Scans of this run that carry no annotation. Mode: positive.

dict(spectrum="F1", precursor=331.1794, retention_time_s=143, Mz=[93.0370,95.0535,105.0395,109.0357,117.0405,119.0574,121.0372,121.0740,123.0531,131.0589,133.0380,133.0758,135.0552,143.0603,145.0759,147.0564,149.0695,155.0612,156.0695,157.0766,159.0557,159.0934,161.0729,169.0779,171.0945,173.0742,175.0898,177.0701,181.0793,183.0959,185.0751,187.0931,195.0966,197.1152,199.0917,209.1120], int=[41,34,84,36,37,90,38,41,47,60,38,46,64,69,100,40,39,49,38,91,60,51,79,63,55,61,41,39,43,68,47,39,35,41,41,45])

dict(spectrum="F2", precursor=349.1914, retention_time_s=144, Mz=[91.0225,93.0388,105.0402,107.0563,119.0578,121.0371,121.0728,123.0528,129.0428,131.0587,133.0745,135.0544,142.0523,143.0594,145.0764,147.0565,147.0928,149.0711,157.0766,159.0581,159.0925,161.0723,163.0531,165.0691,169.0785,171.0942,173.0742,173.1095,175.0894,183.0953,185.1117,187.0910,195.0973,197.1120,199.0916,213.1098], int=[42,39,73,53,90,35,33,42,32,100,82,72,32,68,97,48,43,35,96,46,59,37,32,32,56,71,50,39,52,61,38,51,42,34,45,34])

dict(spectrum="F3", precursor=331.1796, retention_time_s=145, Mz=[91.0222,105.0399,107.0557,119.0573,131.0590,133.0391,133.0751,135.0528,142.0526,143.0596,145.0762,147.0555,149.0726,155.0621,156.0678,157.0776,159.0571,159.0936,161.0727,163.0531,169.0793,171.0954,173.0739,175.0535,177.0690,181.0801,183.0957,185.0753,185.1105,187.0904,195.0963,197.1124,199.0922,209.1147,211.1295,213.1084], int=[40,72,71,90,77,38,87,52,48,84,100,73,52,60,43,89,58,67,67,51,53,61,57,43,79,46,70,48,48,54,42,39,45,50,42,39])

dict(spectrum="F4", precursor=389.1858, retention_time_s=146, Mz=[119.0574,121.0715,133.0747,145.0771,147.0528,149.0714,159.0949,161.0717,163.0507,165.0678,166.1389,173.0749,174.0796,175.0889,177.0706,188.0222,195.0978,201.1101,203.0471,208.1521,211.0952,231.1216,233.0984,247.1153,329.1606,341.1269,341.1651,343.1743,355.1443,355.1721,357.1573,369.1580,371.1757,373.1870,387.1705,389.1857], int=[4,4,3,5,4,6,5,4,9,4,3,5,4,5,10,3,4,4,4,3,4,5,4,12,6,7,6,5,5,4,14,8,16,6,27,100])

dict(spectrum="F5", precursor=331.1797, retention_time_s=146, Mz=[91.0221,105.0401,107.0552,109.0350,117.0410,119.0571,121.0360,121.0729,123.0536,131.0581,133.0755,135.0539,143.0608,145.0757,147.0566,147.0925,149.0360,149.0714,151.0508,155.0627,157.0777,159.0562,159.0936,161.0735,163.0512,169.0784,171.0955,173.0732,175.0535,183.0959,187.0907,197.1131,199.0926,209.1138,211.1311,313.1676], int=[37,75,57,42,45,83,45,43,39,70,87,41,79,78,68,35,35,55,38,37,100,50,56,44,42,51,58,75,51,48,73,41,54,49,40,37])

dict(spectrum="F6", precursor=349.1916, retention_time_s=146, Mz=[93.0381,105.0399,109.0348,119.0570,121.0368,121.0739,123.0534,131.0593,133.0389,133.0750,135.0545,137.0694,143.0613,145.0397,145.0765,147.0548,147.0911,149.0727,155.0620,156.0696,157.0785,159.0572,159.0925,161.0728,169.0785,171.0951,173.0738,175.0526,175.0905,177.0696,182.0893,183.0943,187.0918,195.0970,197.1103,215.0876], int=[54,90,49,100,46,50,39,77,43,62,74,39,42,35,90,75,34,46,43,42,67,43,49,62,36,69,61,63,64,55,35,46,58,45,41,36])

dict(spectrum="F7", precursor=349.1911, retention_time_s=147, Mz=[93.0393,105.0403,107.0553,109.0351,119.0572,121.0372,123.0529,129.0421,131.0582,133.0747,135.0545,137.0689,143.0600,145.0761,147.0561,147.0922,149.0724,157.0771,159.0573,159.0927,161.0738,163.0514,169.0791,171.0585,171.0943,173.0738,173.1112,175.0901,177.0694,183.0969,185.0745,187.0907,189.0711,199.0936,199.1266,209.1127], int=[45,82,38,42,99,36,34,53,87,76,62,35,73,100,87,35,56,100,47,41,67,55,54,37,72,53,44,43,53,63,33,44,37,33,34,42])

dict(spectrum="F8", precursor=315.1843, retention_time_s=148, Mz=[91.0229,93.0376,95.0531,105.0396,107.0558,119.0569,121.0738,131.0587,133.0748,135.0548,143.0595,145.0764,147.0558,149.0725,157.0782,159.0939,161.0723,161.1068,163.0510,163.0911,169.0782,171.0947,173.0751,173.1099,175.0916,177.0693,183.0958,185.1131,187.0914,189.1064,197.1126,199.0926,201.1083,209.1143,211.1294,213.1094], int=[43,42,31,81,46,90,39,73,100,55,46,66,41,42,78,81,57,33,43,34,47,63,46,32,40,50,50,45,31,34,42,34,31,48,45,34])

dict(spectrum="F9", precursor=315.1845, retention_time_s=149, Mz=[91.0220,93.0378,105.0399,107.0558,117.0420,119.0575,121.0734,131.0592,133.0746,135.0544,143.0603,145.0762,147.0556,147.0925,149.0711,155.0615,157.0783,159.0569,159.0937,161.0730,163.0524,169.0800,171.0951,173.0746,173.1110,175.0902,177.0701,181.0808,183.0969,185.1115,195.0959,197.1131,199.0923,201.1089,209.1130,211.1303], int=[44,48,98,55,43,100,45,62,82,44,76,95,44,38,47,46,77,35,68,54,58,40,70,52,45,35,41,34,61,46,44,45,44,41,56,35])

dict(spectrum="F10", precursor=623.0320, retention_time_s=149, Mz=[290.9161,331.9443,351.9506,353.9464,393.9641,413.9706,415.9652,455.9833,475.9899,477.9852,540.0044,541.0068,558.0149,623.0317], int=[4,7,5,4,16,10,9,14,15,30,75,8,26,100])

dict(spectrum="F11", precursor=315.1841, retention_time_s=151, Mz=[91.0227,93.0378,105.0397,107.0553,119.0575,121.0736,131.0582,133.0748,135.0549,143.0600,145.0762,147.0556,147.0922,149.0717,156.0693,157.0771,159.0561,159.0934,161.0733,163.0527,169.0790,171.0945,173.0741,175.0899,177.0691,181.0800,183.0963,185.1110,195.0959,197.1128,199.0919,201.1073,209.1131,211.1296,225.1104,239.1257], int=[37,44,74,70,100,34,60,97,60,67,94,36,49,55,47,71,49,60,82,42,60,48,50,47,37,35,38,46,42,57,53,41,43,37,40,39])

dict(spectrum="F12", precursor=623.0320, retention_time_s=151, Mz=[289.9308,290.9132,331.9416,351.9497,393.9625,413.9707,415.9663,455.9831,457.9803,475.9898,477.9845,540.0040,541.0056,558.0154,623.0310], int=[6,4,7,7,17,10,13,15,5,17,29,87,10,29,100])

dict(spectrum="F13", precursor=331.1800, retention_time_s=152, Mz=[91.0218,93.0378,95.0176,95.0544,105.0401,107.0557,109.0356,119.0571,121.0370,121.0734,123.0529,129.0433,131.0592,133.0746,135.0542,143.0602,145.0764,147.0559,149.0723,155.0614,157.0772,159.0935,161.0732,163.0521,165.0677,169.0794,171.0952,173.0736,173.1093,177.0685,183.0968,187.0911,197.1115,199.0914,201.1074,229.1048], int=[40,32,89,33,84,95,44,100,35,37,43,34,79,71,70,73,80,57,46,41,95,73,77,49,39,58,69,47,43,33,59,56,52,49,39,35])

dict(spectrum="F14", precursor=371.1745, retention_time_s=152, Mz=[93.0385,95.0527,105.0392,107.0552,109.0363,121.0737,133.0748,134.0793,135.0937,137.0699,149.0720,157.0768,159.0938,161.0739,163.0488,170.0146,175.0530,183.0955,186.0443,187.0537,197.1085,211.0482,217.0650,233.0971,255.1184,271.1137,313.1322,325.1346,325.1669,330.1953,343.1796,353.1619,355.1780,355.9421,369.1574,371.1744], int=[2,2,4,4,2,2,5,2,3,3,2,4,4,5,2,2,3,3,2,7,2,3,2,3,3,2,2,2,2,2,3,3,9,2,27,100])

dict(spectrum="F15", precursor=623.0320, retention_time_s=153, Mz=[289.9300,290.9128,331.9442,351.9532,393.9643,413.9696,415.9657,455.9810,457.9782,475.9886,477.9860,478.9843,540.0033,541.0067,558.0143,559.0175,623.0316], int=[4,4,9,6,15,10,14,16,5,18,29,4,87,9,32,4,100])

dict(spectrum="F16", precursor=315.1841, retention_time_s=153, Mz=[91.0228,93.0391,95.0543,105.0402,107.0549,119.0569,121.0372,131.0586,133.0738,135.0531,143.0597,145.0757,147.0552,147.0922,149.0716,155.0594,156.0690,157.0779,159.0573,159.0937,161.0728,163.0531,165.0685,169.0802,171.0950,173.0732,173.1105,175.0899,177.0691,183.0962,187.0899,197.1119,199.0912,201.1078,211.1309,213.1096], int=[37,37,36,66,80,65,35,75,87,53,74,100,73,46,44,37,42,88,38,60,65,39,32,55,69,62,53,76,61,45,40,60,49,39,38,35])

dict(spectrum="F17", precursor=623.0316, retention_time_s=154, Mz=[125.9653,269.9241,289.9311,291.9251,331.9441,351.9503,353.9460,373.9561,393.9647,413.9700,415.9661,455.9827,457.9793,475.9889,477.9846,478.9777,540.0040,541.0066,558.0151,623.0316], int=[4,4,5,4,11,7,4,4,21,13,11,16,5,21,36,4,87,10,31,100])

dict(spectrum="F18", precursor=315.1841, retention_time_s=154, Mz=[91.0228,93.0387,105.0397,107.0556,109.0353,119.0577,121.0728,131.0594,133.0744,135.0555,143.0610,145.0773,147.0568,149.0722,155.0609,156.0708,157.0772,159.0571,159.0936,161.0731,163.0516,169.0774,171.0943,173.1085,175.0903,177.0703,183.0936,185.0737,185.1118,195.0972,197.1129,199.0934,209.1117,211.1299,213.1089,239.1276], int=[44,81,73,61,41,100,45,82,99,78,70,84,41,42,45,35,87,52,59,56,55,53,66,46,83,61,47,35,47,42,47,43,34,41,60,37])

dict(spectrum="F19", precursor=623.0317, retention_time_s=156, Mz=[125.9642,269.9253,289.9310,331.9434,351.9493,353.9488,393.9626,413.9705,415.9662,455.9824,457.9779,475.9886,477.9861,540.0039,541.0071,558.0148,559.0172,623.0308], int=[4,4,4,10,7,4,15,13,12,16,5,16,29,79,10,29,4,100])

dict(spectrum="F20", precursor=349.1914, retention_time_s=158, Mz=[91.0227,93.0377,95.0166,105.0398,107.0558,109.0348,119.0574,123.0535,131.0581,133.0744,135.0546,143.0601,145.0757,147.0562,147.0913,149.0722,157.0772,159.0567,159.0943,161.0723,163.0533,165.0672,169.0787,171.0946,173.0746,173.1105,175.0895,177.0686,183.0960,185.1120,187.0903,197.1142,199.0927,211.1301,213.1081,225.1094], int=[35,40,42,65,63,39,89,40,70,95,80,72,100,69,45,67,71,54,55,58,38,51,48,63,48,41,59,34,45,48,36,50,42,41,42,34])

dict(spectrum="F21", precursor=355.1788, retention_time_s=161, Mz=[81.0345,91.0234,93.0383,105.0407,107.0549,109.0344,120.0550,124.9634,129.0448,133.0759,142.0514,143.0634,145.0771,149.1111,151.0557,151.0890,157.0784,159.0906,161.0710,163.0511,171.0580,177.0020,177.0675,189.1043,196.1056,197.1113,215.0816,217.1076,225.0250,257.1390,265.1420,269.0873,281.1511,283.1113,353.1614,355.1794], int=[3,3,4,5,7,7,3,3,3,7,4,3,7,2,3,3,6,4,2,3,3,3,3,2,3,5,2,2,2,3,3,3,2,4,6,100])

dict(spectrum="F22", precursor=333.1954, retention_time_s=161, Mz=[91.0219,105.0395,107.0559,119.0574,131.0585,133.0753,135.0537,142.0524,143.0601,145.0759,147.0564,147.0917,149.0712,155.0614,156.0693,157.0765,159.0570,159.0941,161.0732,169.0785,171.0948,173.0737,173.1106,175.0901,177.0696,181.0782,182.0886,183.0949,185.1115,187.0901,195.0964,197.1120,201.1072,209.1138,213.1093,225.1100], int=[38,81,60,74,80,56,59,38,60,100,41,45,41,39,47,96,37,62,54,64,73,49,40,45,39,41,50,52,58,43,39,95,36,54,36,53])

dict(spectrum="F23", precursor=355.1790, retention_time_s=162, Mz=[91.0239,93.0358,95.0156,95.0552,105.0396,107.0537,109.0336,109.0735,119.0580,122.0784,131.0591,133.0742,134.0450,135.0543,135.0961,145.0756,147.0566,147.0892,148.1000,157.0763,159.0585,159.0918,161.0745,163.0901,165.0721,169.0763,171.0947,173.0749,173.1093,183.0966,185.1087,187.1289,239.0771,299.1272,353.1709,355.1783], int=[4,4,3,3,8,4,3,4,8,3,6,5,3,7,3,4,4,5,3,4,3,3,5,5,6,4,5,4,4,3,3,4,3,4,5,100])

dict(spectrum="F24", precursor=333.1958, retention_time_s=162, Mz=[91.0222,105.0400,107.0560,109.0360,119.0576,121.0731,131.0585,133.0748,135.0546,142.0528,143.0600,145.0763,147.0554,147.0922,149.0713,155.0602,156.0685,157.0778,159.0581,159.0939,161.0732,169.0779,171.0952,173.0735,175.0903,181.0789,182.0882,183.0945,185.1122,187.0919,195.0982,197.1127,201.1086,209.1129,213.1086,225.1110], int=[35,89,62,38,96,54,94,69,56,36,75,86,43,42,51,41,35,100,35,54,44,73,78,41,49,34,59,58,55,48,37,90,46,46,53,51])

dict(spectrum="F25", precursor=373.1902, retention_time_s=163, Mz=[91.0218,95.0534,105.0375,119.0588,143.0594,145.0767,149.0698,157.0787,161.0736,163.0512,173.0743,187.0524,189.1074,201.0709,229.0658,233.1335,245.1352,258.1044,271.1167,287.1122,297.1704,299.1480,313.1662,315.1475,327.1454,327.1856,328.1454,329.1576,341.1625,343.1745,353.1666,355.1732,356.2503,357.1945,371.1740,373.1899], int=[2,2,4,2,3,4,3,6,3,4,3,3,2,6,4,3,8,2,4,4,3,3,3,3,23,3,4,2,9,3,4,5,3,13,43,100])

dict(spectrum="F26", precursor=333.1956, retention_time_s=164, Mz=[91.0231,93.0386,95.0547,105.0395,107.0559,109.0360,119.0578,121.0368,131.0591,133.0755,135.0541,143.0611,145.0757,147.0560,147.0924,149.0712,155.0614,156.0691,157.0775,159.0576,159.0926,161.0726,165.0681,169.0783,171.0951,173.0744,173.1106,175.0900,177.0692,183.0964,185.1109,187.0920,197.1124,199.0932,211.1294,213.1098], int=[39,45,42,84,82,47,100,44,86,78,77,53,85,57,51,59,41,34,85,40,64,82,35,70,53,57,46,61,66,56,53,37,42,44,40,39])

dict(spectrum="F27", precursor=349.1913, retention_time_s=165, Mz=[91.0225,93.0377,105.0395,107.0558,117.0414,119.0573,121.0373,129.0427,131.0589,133.0745,135.0543,143.0607,145.0760,147.0556,147.0928,149.0717,155.0611,156.0687,157.0771,159.0935,161.0731,163.0516,169.0783,171.0941,173.0740,173.1105,177.0689,181.0798,183.0964,185.0752,187.0914,195.0968,197.1135,199.0917,209.1134,251.1266], int=[40,41,84,57,40,83,39,43,78,75,47,93,100,64,38,48,49,51,94,67,63,41,63,91,49,43,41,41,60,39,40,49,39,67,42,40])

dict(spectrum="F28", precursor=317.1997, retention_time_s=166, Mz=[93.0380,95.0190,105.0403,107.0563,109.0359,119.0573,121.0375,121.0735,131.0570,133.0739,135.0527,135.0903,143.0601,145.0768,147.0568,147.0927,149.0716,155.0615,157.0780,159.0585,159.0930,161.0725,163.0533,169.0781,171.0945,173.0741,173.1113,175.0912,177.0686,183.0952,185.1114,195.0949,197.1121,211.1290,241.1417,297.1742], int=[40,30,100,96,52,97,33,47,56,88,44,28,55,67,40,61,60,41,97,28,52,62,39,45,54,31,38,51,42,40,28,29,35,34,31,28])

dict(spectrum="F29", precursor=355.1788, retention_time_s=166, Mz=[81.0357,91.0226,94.0414,95.0176,95.0555,107.0550,109.0720,119.0575,131.0610,135.0536,136.0599,141.0494,145.0412,145.0766,147.0940,148.0614,157.0781,159.0568,159.0910,161.1037,172.0714,172.0987,179.0626,185.1162,193.1048,199.0919,205.0361,211.0977,211.1311,223.0714,239.0407,299.1864,337.1093,353.1599,353.1958,355.1780], int=[9,6,7,6,5,15,6,13,7,6,6,6,8,9,7,10,13,12,9,5,6,5,5,6,5,7,5,6,7,5,5,7,5,14,5,100])

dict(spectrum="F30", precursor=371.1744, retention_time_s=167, Mz=[93.0373,105.0402,131.0583,134.0088,146.0103,157.0744,163.0510,175.0907,187.0527,188.0224,189.0337,201.0705,227.0850,233.0959,241.1001,255.0849,257.0979,258.1082,259.1155,270.1059,271.1148,283.1176,299.1125,300.1167,309.1708,325.1642,326.1658,327.1456,339.1454,340.1476,341.1619,353.1626,354.1706,355.1790,369.1584,371.1745], int=[3,3,4,5,3,2,2,3,9,3,2,3,3,2,3,2,6,2,2,4,6,4,28,4,7,8,2,4,27,4,3,11,5,12,12,100])

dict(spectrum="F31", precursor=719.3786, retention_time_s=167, Mz=[270.1096,299.1133,339.1474,341.1613,353.1629,354.1693,355.1778,369.1580,370.1620,371.1745,372.1781,373.1900,374.1948,375.2026,387.1697,389.1858], int=[4,3,7,2,6,5,5,10,3,100,25,29,6,2,4,8])

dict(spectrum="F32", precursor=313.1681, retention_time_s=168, Mz=[91.0217,105.0404,107.0558,119.0581,121.0377,131.0585,133.0749,135.0542,143.0597,145.0770,147.0562,149.0706,155.0625,157.0764,159.0570,159.0936,161.0723,163.0530,169.0783,171.0959,173.0736,173.1106,177.0701,181.0798,183.0961,185.0752,194.0884,195.0957,197.1133,209.1133,211.1300,225.1105,227.1250,239.1256,255.1229,313.1694], int=[30,51,37,72,44,58,40,32,72,55,48,57,48,39,51,45,59,41,46,50,44,33,30,39,100,40,31,49,40,39,29,47,36,29,35,39])

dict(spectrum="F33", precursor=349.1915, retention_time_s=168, Mz=[91.0222,93.0386,105.0397,107.0558,117.0417,119.0571,121.0366,129.0429,131.0587,133.0751,135.0545,143.0603,145.0767,147.0557,149.0713,155.0613,157.0776,159.0568,159.0932,161.0733,163.0528,163.0879,167.0493,169.0789,171.0943,173.0742,173.1105,175.0901,177.0693,183.0959,185.0750,187.0909,195.0967,199.0919,201.1079,209.1139], int=[58,52,79,60,41,81,50,40,100,61,55,87,98,73,80,47,91,60,77,57,80,36,46,63,67,57,43,49,42,62,42,63,36,46,40,38])

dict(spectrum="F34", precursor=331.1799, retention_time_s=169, Mz=[91.0221,93.0380,105.0396,107.0562,109.0352,119.0575,121.0371,123.0542,129.0432,131.0587,133.0748,135.0540,143.0605,145.0760,147.0557,147.0926,149.0711,155.0607,157.0775,159.0568,159.0936,161.0726,163.0526,169.0780,171.0946,173.0742,173.1115,175.0891,177.0689,183.0945,185.0748,187.0915,197.1116,201.1067,203.0876,211.1299], int=[46,45,70,53,41,89,36,32,33,82,78,57,41,94,53,40,58,38,100,37,54,44,32,52,56,58,35,55,36,48,58,61,35,35,34,34])

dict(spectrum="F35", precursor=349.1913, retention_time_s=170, Mz=[91.0214,93.0379,105.0396,107.0551,119.0573,121.0742,129.0417,131.0589,133.0741,135.0539,143.0601,145.0760,147.0558,147.0915,149.0710,157.0771,159.0578,159.0930,161.0730,163.0518,169.0796,171.0944,173.0743,173.1111,175.0889,177.0684,183.0965,185.0759,185.1113,187.0901,189.0697,197.1135,199.0927,201.1086,203.0871,209.1147], int=[38,40,88,62,92,38,37,75,71,67,81,100,71,44,70,76,46,79,79,69,68,56,50,36,49,39,57,43,50,50,36,41,51,40,45,44])

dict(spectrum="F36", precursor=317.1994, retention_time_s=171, Mz=[93.0378,95.0536,105.0397,107.0554,109.0346,119.0573,121.0364,121.0736,123.0528,131.0586,133.0744,135.0540,143.0597,145.0760,147.0553,147.0923,149.0722,157.0771,159.0571,159.0940,161.0727,163.0524,169.0790,171.0944,173.0744,173.1098,175.0903,177.0695,183.0950,185.1111,187.0907,187.1271,197.1121,199.1282,201.1079,239.1256], int=[71,36,93,79,32,92,33,41,40,67,100,56,77,96,74,46,43,78,33,94,91,38,47,67,31,57,66,57,47,42,36,33,39,39,32,32])

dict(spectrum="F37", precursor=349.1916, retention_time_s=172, Mz=[91.0223,93.0379,105.0397,107.0556,119.0571,131.0588,133.0748,135.0549,143.0598,145.0763,147.0559,147.0923,155.0618,156.0697,157.0772,159.0574,159.0936,161.0731,163.0516,169.0783,171.0942,173.0742,173.1107,175.0892,181.0791,183.0949,185.0753,185.1115,187.0908,195.0969,197.1125,199.0915,201.1076,209.1128,213.1087,225.1099], int=[47,58,90,63,98,71,75,62,81,100,51,40,42,48,85,40,67,63,45,72,74,56,48,41,41,57,39,44,52,60,74,46,41,49,48,50])

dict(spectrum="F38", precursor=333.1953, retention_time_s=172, Mz=[91.0223,93.0382,95.0539,105.0398,107.0555,109.0353,119.0574,121.0724,123.0528,131.0587,133.0750,135.0543,143.0607,145.0760,147.0560,147.0918,149.0717,155.0620,156.0687,157.0772,159.0571,159.0933,161.0724,163.0516,165.0680,169.0779,171.0942,173.0736,173.1103,175.0902,177.0697,183.0949,185.1119,187.0908,211.1314,213.1082], int=[43,52,37,88,68,39,100,55,36,82,64,58,65,79,46,43,64,43,38,99,37,94,68,49,44,61,52,50,43,74,47,40,44,50,41,41])

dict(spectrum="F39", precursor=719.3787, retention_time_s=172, Mz=[187.0518,201.0690,243.1197,257.1006,271.1168,339.1464,340.1539,341.1593,353.1628,354.1696,355.1768,369.1579,370.1632,371.1744,372.1778,373.1883,374.1928,387.1696,389.1856,390.1901], int=[4,3,9,3,5,6,12,3,3,8,5,12,4,100,24,16,3,3,12,3])

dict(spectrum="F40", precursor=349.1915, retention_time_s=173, Mz=[91.0222,93.0380,105.0399,107.0558,117.0415,119.0576,131.0587,133.0746,135.0545,142.0521,143.0601,145.0760,147.0558,147.0920,155.0614,156.0689,157.0774,159.0570,159.0937,161.0730,169.0792,171.0944,173.0743,173.1099,181.0803,182.0872,183.0954,185.0752,185.1115,187.0909,195.0966,197.1130,199.0919,209.1137,213.1088,225.1097], int=[49,58,96,70,41,100,90,82,56,37,77,90,51,35,47,45,93,43,69,48,70,76,56,41,37,46,61,40,44,42,56,71,51,51,40,45])

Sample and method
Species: Sarcophyton glaucum
Mass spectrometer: maXis
Latitude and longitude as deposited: 7.54 N, 134.47 E
Material: soft coral tissue, dried
Method: C18 reverse phase, ESI positive, maXis
Extract: dichloromethane-methanol (1:1)
Genotype: clade D
Study: Sarcophyton coral samples from Palau
